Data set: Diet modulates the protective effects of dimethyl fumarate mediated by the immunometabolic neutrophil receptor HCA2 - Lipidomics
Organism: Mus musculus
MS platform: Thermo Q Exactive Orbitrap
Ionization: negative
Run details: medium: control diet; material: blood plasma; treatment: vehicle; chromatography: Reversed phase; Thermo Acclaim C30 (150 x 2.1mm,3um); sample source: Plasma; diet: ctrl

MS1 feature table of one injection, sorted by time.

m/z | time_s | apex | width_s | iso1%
366.984 | 118 | 1.1e5 | 36 | -
425.267 | 118 | 8.3e4 | 9 | -
457.332 | 120 | 5.3e5 | 15 | 33
710.979 | 120 | 1.9e5 | 36 | 66
525.320 | 120 | 8.9e4 | 8 | -
321.147 | 120 | 7.4e4 | 17 | -
377.269 | 122 | 5.1e5 | 11 | -
718.003 | 122 | 9.5e4 | 31 | -
298.009 | 122 | 6.8e4 | 18 | -
655.443 | 124 | 8.5e4 | 28 | -
485.328 | 126 | 3.7e5 | 12 | -
485.069 | 126 | 1.4e5 | 13 | -
536.299 | 126 | 9.3e4 | 15 | -
368.984 | 126 | 8.0e4 | 25 | -
285.207 | 126 | 7.2e4 | 16 | -
610.315 | 128 | 1.8e5 | 12 | -
550.294 | 128 | 1.5e5 | 13 | -
469.296 | 128 | 1.0e5 | 18 | -
1855.119 | 128 | 9.0e4 | 18 | -
1679.016 | 128 | 7.8e4 | 21 | -
309.207 | 128 | 7.0e4 | 23 | -
487.343 | 131 | 1.9e5 | 41 | 36
690.004 | 131 | 6.5e4 | 21 | -
315.254 | 134 | 5.4e5 | 13 | 16
309.174 | 134 | 5.3e5 | 13 | -
269.087 | 134 | 8.2e4 | 28 | -
761.505 | 136 | 3.5e5 | 13 | 36
630.303 | 136 | 1.2e5 | 11 | -
311.222 | 139 | 6.2e5 | 14 | -
474.262 | 139 | 2.0e5 | 11 | -
595.289 | 142 | 6.1e5 | 11 | -
344.997 | 166 | 6.1e5 | 14 | -
315.041 | 166 | 6.0e5 | 17 | -
492.309 | 169 | 4.2e5 | 14 | -
2057.235 | 172 | 4.1e5 | 11 | -
1969.184 | 175 | 7.7e5 | 11 | 70
305.248 | 175 | 7.1e5 | 14 | -
2012.202 | 175 | 6.3e5 | 11 | -
615.349 | 175 | 6.0e5 | 18 | -
1925.158 | 177 | 7.0e5 | 11 | -
